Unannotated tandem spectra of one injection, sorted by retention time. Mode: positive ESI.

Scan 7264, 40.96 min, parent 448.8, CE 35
1) 303.1 / 100%

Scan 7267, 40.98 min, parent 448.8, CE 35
1) 303.1 / 100%

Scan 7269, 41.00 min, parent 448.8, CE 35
1) 303.1 / 100%

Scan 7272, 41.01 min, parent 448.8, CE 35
1) 303.1 / 100%

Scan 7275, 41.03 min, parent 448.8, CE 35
1) 303.1 / 100%

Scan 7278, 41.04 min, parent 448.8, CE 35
1) 303.1 / 100%

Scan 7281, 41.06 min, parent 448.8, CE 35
1) 303.1 / 100%

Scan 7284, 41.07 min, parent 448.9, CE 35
1) 303.1 / 100%

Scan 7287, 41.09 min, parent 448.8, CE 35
1) 303.1 / 100%

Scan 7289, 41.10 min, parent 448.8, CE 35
1) 303.1 / 100%

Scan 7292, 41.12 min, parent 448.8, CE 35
1) 303.1 / 100%

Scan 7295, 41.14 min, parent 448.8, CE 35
1) 303.1 / 100%

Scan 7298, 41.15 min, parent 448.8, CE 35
1) 287.2 / 1%
2) 303.1 / 100%

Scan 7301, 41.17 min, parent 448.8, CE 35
1) 287.1 / 1%
2) 303.1 / 100%

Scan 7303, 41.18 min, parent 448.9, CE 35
1) 287.2 / 1%
2) 303.1 / 100%
3) 317.2 / 2%

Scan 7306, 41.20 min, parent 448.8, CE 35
1) 287.1 / 2%
2) 303.1 / 100%
3) 317.2 / 5%

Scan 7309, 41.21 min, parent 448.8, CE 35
1) 287.1 / 2%
2) 303.1 / 100%
3) 317.1 / 11%

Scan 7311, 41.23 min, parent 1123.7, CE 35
1) 863.5 / 2%
2) 864.5 / 2%
3) 898.7 / 1%
4) 948.7 / 1%
5) 994.5 / 8%
6) 995.6 / 5%
7) 996.6 / 2%
8) 1037.7 / 3%
9) 1038.6 / 2%
10) 1061.8 / 2%
11) 1065.7 / 100%
12) 1066.7 / 58%
13) 1067.7 / 17%
14) 1095.7 / 4%
15) 1096.6 / 2%
16) 1105.7 / 24%
17) 1106.7 / 18%
18) 1107.6 / 5%

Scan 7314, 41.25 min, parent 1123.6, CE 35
1) 863.5 / 2%
2) 864.5 / 1%
3) 898.5 / 1%
4) 948.6 / 1%
5) 994.6 / 7%
6) 995.6 / 4%
7) 1037.6 / 3%
8) 1038.6 / 3%
9) 1039.7 / 1%
10) 1061.7 / 2%
11) 1065.7 / 100%
12) 1066.6 / 63%
13) 1067.7 / 17%
14) 1072.3 / 2%
15) 1095.6 / 3%
16) 1096.7 / 2%
17) 1105.7 / 24%
18) 1106.7 / 11%
19) 1107.8 / 5%

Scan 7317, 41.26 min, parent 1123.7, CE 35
1) 863.4 / 3%
2) 898.6 / 2%
3) 899.5 / 1%
4) 949.5 / 1%
5) 976.3 / 1%
6) 994.5 / 8%
7) 995.6 / 4%
8) 1037.6 / 4%
9) 1038.6 / 2%
10) 1061.8 / 1%
11) 1065.7 / 100%
12) 1066.6 / 53%
13) 1067.7 / 19%
14) 1072.3 / 1%
15) 1095.7 / 4%
16) 1096.7 / 1%
17) 1097.6 / 1%
18) 1105.7 / 23%
19) 1106.7 / 14%
20) 1107.6 / 5%

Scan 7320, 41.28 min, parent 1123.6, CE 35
1) 863.6 / 2%
2) 864.5 / 2%
3) 898.6 / 2%
4) 994.5 / 8%
5) 995.6 / 2%
6) 996.7 / 1%
7) 1037.8 / 3%
8) 1038.7 / 3%
9) 1065.6 / 100%
10) 1066.7 / 59%
11) 1067.7 / 20%
12) 1072.3 / 2%
13) 1095.9 / 2%
14) 1096.8 / 2%
15) 1104.3 / 1%
16) 1105.7 / 24%
17) 1106.7 / 14%
18) 1107.7 / 4%

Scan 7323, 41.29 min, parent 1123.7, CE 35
1) 863.6 / 2%
2) 864.6 / 1%
3) 898.6 / 2%
4) 948.6 / 1%
5) 994.6 / 9%
6) 995.6 / 4%
7) 996.6 / 1%
8) 1037.7 / 3%
9) 1038.6 / 3%
10) 1039.7 / 1%
11) 1062.6 / 1%
12) 1065.7 / 100%
13) 1066.6 / 63%
14) 1067.6 / 22%
15) 1072.2 / 2%
16) 1095.7 / 3%
17) 1096.8 / 3%
18) 1105.7 / 23%
19) 1106.7 / 18%
20) 1107.7 / 5%

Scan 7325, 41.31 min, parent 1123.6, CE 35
1) 863.5 / 2%
2) 864.6 / 2%
3) 881.5 / 1%
4) 898.7 / 1%
5) 948.6 / 2%
6) 994.6 / 8%
7) 995.6 / 6%
8) 996.8 / 1%
9) 1037.6 / 4%
10) 1038.7 / 3%
11) 1039.7 / 1%
12) 1061.8 / 2%
13) 1065.6 / 100%
14) 1066.6 / 62%
15) 1067.6 / 21%
16) 1095.7 / 3%
17) 1096.7 / 2%
18) 1105.7 / 23%
19) 1106.6 / 14%
20) 1107.7 / 4%

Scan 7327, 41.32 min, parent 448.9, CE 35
1) 287.1 / 1%
2) 303.1 / 21%
3) 317.1 / 100%

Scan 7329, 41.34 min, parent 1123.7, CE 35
1) 863.5 / 3%
2) 864.5 / 2%
3) 881.3 / 2%
4) 898.5 / 2%
5) 948.7 / 1%
6) 994.5 / 7%
7) 995.5 / 4%
8) 996.6 / 2%
9) 1037.6 / 3%
10) 1038.7 / 3%
11) 1061.7 / 1%
12) 1065.6 / 100%
13) 1066.7 / 63%
14) 1067.7 / 18%
15) 1072.2 / 2%
16) 1095.6 / 3%
17) 1096.7 / 3%
18) 1104.1 / 1%
19) 1105.7 / 23%
20) 1106.7 / 15%
21) 1107.8 / 5%

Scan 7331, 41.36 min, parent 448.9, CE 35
1) 287.2 / 1%
2) 303.1 / 13%
3) 317.1 / 100%

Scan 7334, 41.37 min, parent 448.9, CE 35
1) 287.1 / 1%
2) 303.1 / 12%
3) 317.1 / 100%

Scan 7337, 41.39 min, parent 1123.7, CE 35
1) 863.6 / 3%
2) 864.6 / 2%
3) 898.4 / 2%
4) 948.7 / 2%
5) 949.6 / 1%
6) 994.6 / 8%
7) 995.7 / 7%
8) 1037.6 / 4%
9) 1038.7 / 1%
10) 1039.7 / 1%
11) 1061.7 / 1%
12) 1065.6 / 100%
13) 1066.6 / 59%
14) 1067.7 / 19%
15) 1072.3 / 1%
16) 1073.3 / 1%
17) 1095.7 / 3%
18) 1096.6 / 3%
19) 1105.6 / 21%
20) 1106.7 / 15%
21) 1107.7 / 5%

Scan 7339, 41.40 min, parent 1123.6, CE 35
1) 863.5 / 2%
2) 864.5 / 1%
3) 898.8 / 2%
4) 948.6 / 1%
5) 949.7 / 1%
6) 994.6 / 10%
7) 995.7 / 5%
8) 1037.7 / 2%
9) 1038.7 / 2%
10) 1061.7 / 2%
11) 1062.7 / 1%
12) 1065.6 / 100%
13) 1066.6 / 54%
14) 1067.6 / 21%
15) 1072.3 / 1%
16) 1073.3 / 1%
17) 1095.7 / 4%
18) 1096.7 / 2%
19) 1105.6 / 24%
20) 1106.7 / 16%
21) 1107.7 / 5%

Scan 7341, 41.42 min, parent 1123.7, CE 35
1) 863.4 / 2%
2) 864.5 / 1%
3) 898.5 / 2%
4) 948.6 / 1%
5) 994.6 / 8%
6) 995.6 / 3%
7) 1037.7 / 3%
8) 1038.6 / 2%
9) 1061.8 / 2%
10) 1065.6 / 100%
11) 1066.6 / 60%
12) 1067.7 / 18%
13) 1072.2 / 1%
14) 1073.3 / 1%
15) 1095.6 / 3%
16) 1096.6 / 2%
17) 1105.7 / 21%
18) 1106.7 / 16%
19) 1107.8 / 5%

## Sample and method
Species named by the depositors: Lotus japonicus
Mass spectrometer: LTQ-FT (Thermo Fisher Scientific)
Sample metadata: tissue: flower; organism: Lotus japonicus; ecotype: MG-20
Title: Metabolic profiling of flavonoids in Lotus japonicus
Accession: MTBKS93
